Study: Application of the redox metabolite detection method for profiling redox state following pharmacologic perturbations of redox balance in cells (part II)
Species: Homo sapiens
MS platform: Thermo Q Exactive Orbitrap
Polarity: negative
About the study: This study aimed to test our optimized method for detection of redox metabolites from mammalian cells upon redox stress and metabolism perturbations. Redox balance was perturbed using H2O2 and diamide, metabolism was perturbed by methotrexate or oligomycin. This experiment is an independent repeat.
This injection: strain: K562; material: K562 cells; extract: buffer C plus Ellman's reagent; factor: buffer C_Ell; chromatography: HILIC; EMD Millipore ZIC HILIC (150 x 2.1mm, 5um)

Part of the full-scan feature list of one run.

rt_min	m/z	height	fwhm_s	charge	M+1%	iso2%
0.08	143.916	1.5e5	21	-	-	-
0.16	115.076	3.3e5	6	-	-	-
0.21	91.022	7.9e5	12	-	-	-
0.21	143.108	6.3e5	6	-	-	-
0.31	115.076	3.6e5	9	-	-	-
0.33	143.108	6.3e5	6	-	-	-
0.33	121.030	3.0e5	14	-	-	-
0.53	140.978	1.3e5	32	-	-	-
0.56	91.022	8.2e5	15	-	-	-
0.56	143.108	6.2e5	18	-	-	-
0.63	100.986	4.3e5	63	-	-	-
0.68	81.046	7.2e5	18	-	-	-
0.68	115.076	3.4e5	9	-	-	-
0.81	115.076	3.6e5	6	-	-	-
0.81	140.978	1.1e5	47	-	-	-
0.83	91.022	8.1e5	8	-	-	-
0.83	143.108	6.4e5	8	-	-	-
0.83	121.030	3.2e5	17	-	-	-
0.93	135.945	1.8e5	72	-	-	-
0.93	130.931	5.9e4	58	-	-	-
0.96	81.046	7.0e5	19	-	-	-
0.98	115.076	3.4e5	19	-	-	-
1.02	143.108	6.0e5	8	-	-	-
1.09	86.000	9.2e4	42	-	-	-
1.13	146.966	3.3e5	40	-	-	-
1.13	137.940	1.3e5	57	-	-	-
1.20	195.906	1.5e5	31	-	-	-
1.20	350.840	6.8e4	17	-	-	-
1.24	117.929	1.0e6	20	1	8	-
1.24	194.906	9.9e5	31	-	-	-
1.24	216.854	4.7e5	9	-	-	-
1.24	114.934	4.4e5	20	-	-	-
1.24	138.911	4.1e5	31	-	-	-
1.24	133.945	3.4e5	31	-	-	-
1.24	121.030	3.1e5	9	-	-	-
1.24	118.927	2.8e5	28	-	-	-
1.24	256.846	2.7e5	6	-	-	-
1.24	244.875	2.4e5	25	-	-	-
1.24	161.914	1.7e5	9	-	-	-
1.24	156.921	1.4e5	28	-	-	-
1.24	201.906	1.4e5	17	-	-	-
1.24	99.926	1.2e5	15	-	-	-
1.24	217.854	1.2e5	9	-	-	-
1.24	272.883	1.0e5	11	-	-	-
1.24	316.891	9.5e4	27	1	30	-
1.24	278.828	8.9e4	11	-	-	-
1.24	165.935	8.3e4	7	-	-	-
1.24	135.895	8.1e4	9	-	-	-
1.24	260.849	8.0e4	26	-	-	-
1.24	300.810	7.7e4	9	1	21	-
1.24	115.921	5.9e4	17	-	-	-
1.24	139.911	5.7e4	28	-	-	-
1.24	107.942	5.7e4	41	-	-	-
1.27	290.945	8.6e4	28	-	-	-
1.31	284.867	1.2e5	28	-	-	-
1.31	194.877	6.4e4	31	-	-	-
1.34	81.046	6.9e5	13	-	-	-
1.34	178.903	3.3e5	31	-	-	-
1.38	99.926	8.9e4	17	-	-	-
1.45	143.916	1.1e5	22	-	-	-
1.49	156.943	5.9e4	33	-	-	-
1.60	134.895	7.2e5	13	-	-	-
1.60	834.531	7.0e5	9	-	-	-
1.60	883.539	6.6e5	9	-	-	-
1.60	87.724	3.8e5	11	-	-	-
1.60	465.305	3.5e5	5	1	37	-
1.60	287.143	2.5e5	10	-	-	-
1.60	136.892	2.5e5	11	-	-	-
1.60	379.754	6.3e4	8	-	-	-
1.60	309.101	6.2e4	3	-	-	-
1.63	746.516	7.6e5	9	-	-	-
1.63	861.555	7.5e5	9	1	45	-
1.63	722.518	6.2e5	11	-	-	-
1.63	866.562	4.5e5	17	-	-	-
1.63	788.549	4.2e5	9	-	-	-
1.63	714.512	4.2e5	17	-	-	-
1.63	853.521	3.8e5	11	-	-	-
1.63	673.485	3.8e5	26	1	37	-
1.63	866.496	3.7e5	13	1	57	-
1.63	787.541	3.5e5	9	-	-	-
1.63	863.568	3.3e5	9	-	-	-
1.63	365.343	3.1e5	9	1	29	-
1.63	765.531	2.9e5	11	-	-	-
1.63	720.500	2.3e5	9	-	-	-
1.63	393.769	2.0e5	6	-	-	-
1.63	671.468	1.9e5	14	-	-	-
1.63	595.363	1.5e5	9	-	-	-
1.63	223.098	1.3e5	4	-	-	-
1.63	363.327	1.2e5	6	-	-	-
1.63	429.374	1.2e5	6	-	-	-
1.63	261.149	1.1e5	4	-	-	-
1.63	493.318	1.1e5	6	-	-	-
1.63	671.420	8.3e4	6	-	-	-
1.63	673.401	7.6e4	6	-	-	-
1.63	341.196	7.0e4	9	-	-	-
1.65	609.343	1.2e5	5	-	-	-
1.65	699.565	6.5e4	11	-	-	-
1.65	672.500	6.5e4	9	-	-	-
1.65	663.487	6.1e4	9	-	-	-
1.67	87.839	1.0e6	8	-	-	-
1.67	89.280	8.7e5	11	-	-	-
1.67	742.543	8.7e5	28	-	-	-
1.67	167.071	8.6e5	11	-	-	-
1.67	536.505	8.5e5	10	1	39	-
1.67	89.279	8.4e5	11	-	-	-
1.67	817.478	7.6e5	11	1	38	-
1.67	655.424	7.3e5	7	1	48	9
1.67	673.437	6.8e5	10	1	42	-
1.67	179.108	6.6e5	11	-	-	-
1.67	760.517	6.5e5	11	-	-	-
1.67	868.576	6.2e5	11	-	-	-
1.67	759.511	5.8e5	11	-	-	-
1.67	817.515	5.8e5	9	-	-	-
1.67	185.082	5.8e5	9	-	-	-
1.67	603.355	5.7e5	11	1	29	-
1.67	195.103	5.5e5	9	-	-	-
1.67	534.489	4.4e5	9	1	36	-
1.67	239.060	4.3e5	5	-	-	-
1.67	699.500	4.3e5	18	-	-	-
1.67	89.392	4.0e5	9	-	-	-
1.67	407.365	4.0e5	6	-	-	-
1.67	689.430	3.9e5	7	1	33	-
1.67	89.390	3.8e5	9	-	-	-
1.67	393.349	3.3e5	6	-	-	-
1.67	463.343	3.2e5	9	-	-	-
1.67	870.590	3.2e5	11	-	-	-
1.67	633.368	3.1e5	7	-	-	-
1.67	141.056	3.0e5	9	-	-	-
1.67	274.125	2.8e5	5	-	-	-
1.67	313.079	2.8e5	7	-	-	-
1.67	801.484	2.7e5	9	-	-	-
1.67	135.082	2.6e5	9	-	-	-
1.67	281.125	2.4e5	6	-	-	-
1.67	872.607	2.2e5	9	-	-	-
1.67	509.289	2.2e5	15	-	-	-
1.67	545.348	2.0e5	9	-	-	-
1.67	107.050	1.9e5	9	-	-	-
1.67	441.253	1.8e5	5	-	-	-
1.67	619.389	1.7e5	5	-	-	-
1.67	85.948	1.7e5	9	-	-	-
1.67	88.062	1.6e5	9	-	-	-
1.67	596.366	1.5e5	4	-	-	-
1.67	426.969	1.5e5	11	-	-	-
1.67	280.135	1.4e5	11	-	-	-
1.67	505.353	1.4e5	6	-	-	-
1.67	85.950	1.4e5	9	-	-	-
1.67	381.232	1.4e5	6	-	-	-
1.67	505.318	1.3e5	6	-	-	-
1.67	321.211	1.3e5	6	-	-	-
1.67	769.500	1.3e5	9	-	-	-
1.67	76.386	1.2e5	9	-	-	-
1.67	669.440	1.1e5	6	-	-	-
1.67	338.315	9.4e4	6	-	-	-
1.67	272.621	9.1e4	6	-	-	-
1.67	485.279	9.0e4	6	-	-	-
1.67	699.454	9.0e4	6	-	-	-
1.67	227.129	8.7e4	4	-	-	-
1.69	397.227	3.3e5	9	-	-	-
1.69	533.348	1.8e5	5	-	-	-
1.69	337.206	1.6e5	11	-	-	-
1.69	601.376	1.4e5	11	-	-	-
1.69	659.420	1.2e5	6	-	-	-
1.71	87.837	8.7e5	8	-	-	-
1.71	775.469	8.4e5	6	1	38	-
1.71	852.518	7.5e5	21	-	-	-
1.71	844.576	7.4e5	17	-	-	-
1.71	309.174	6.8e5	7	1	20	-
1.71	842.561	6.1e5	15	1	79	-
1.71	659.455	6.0e5	7	1	35	-
1.71	806.596	5.8e5	43	-	-	-
1.71	717.426	5.5e5	11	-	-	-
1.71	716.527	5.2e5	38	-	-	-
1.71	825.499	5.0e5	9	1	36	-
1.71	675.452	4.9e5	7	-	-	-
1.71	353.201	4.1e5	11	-	-	-
1.71	787.504	3.9e5	11	-	-	-
1.71	127.040	3.8e5	9	-	-	-
1.71	676.455	3.5e5	6	-	-	-
1.71	723.520	3.5e5	11	-	-	-
1.71	733.492	3.5e5	6	-	-	-
1.71	91.177	3.2e5	28	-	-	-
1.71	832.574	2.9e5	9	-	-	-
1.71	817.551	2.8e5	6	-	-	-
1.71	635.418	2.6e5	9	-	-	-
1.71	874.623	2.5e5	9	-	-	-
1.71	91.176	2.4e5	11	-	-	-
1.71	259.111	2.4e5	4	-	-	-
1.71	508.474	2.4e5	6	-	-	-
1.71	559.329	2.2e5	11	-	-	-
1.71	685.435	2.2e5	9	1	30	-
1.71	87.949	2.1e5	9	-	-	-
1.71	591.390	2.1e5	4	-	-	-
1.71	477.323	2.0e5	5	-	-	-
1.71	367.359	1.8e5	8	-	-	-
1.71	91.289	1.8e5	9	-	-	-
1.71	867.564	1.7e5	9	-	-	-
1.71	577.375	1.7e5	6	-	-	-
1.71	267.233	1.5e5	8	-	-	-
1.71	672.471	1.5e5	13	-	-	-
1.71	257.240	1.4e5	6	-	-	-
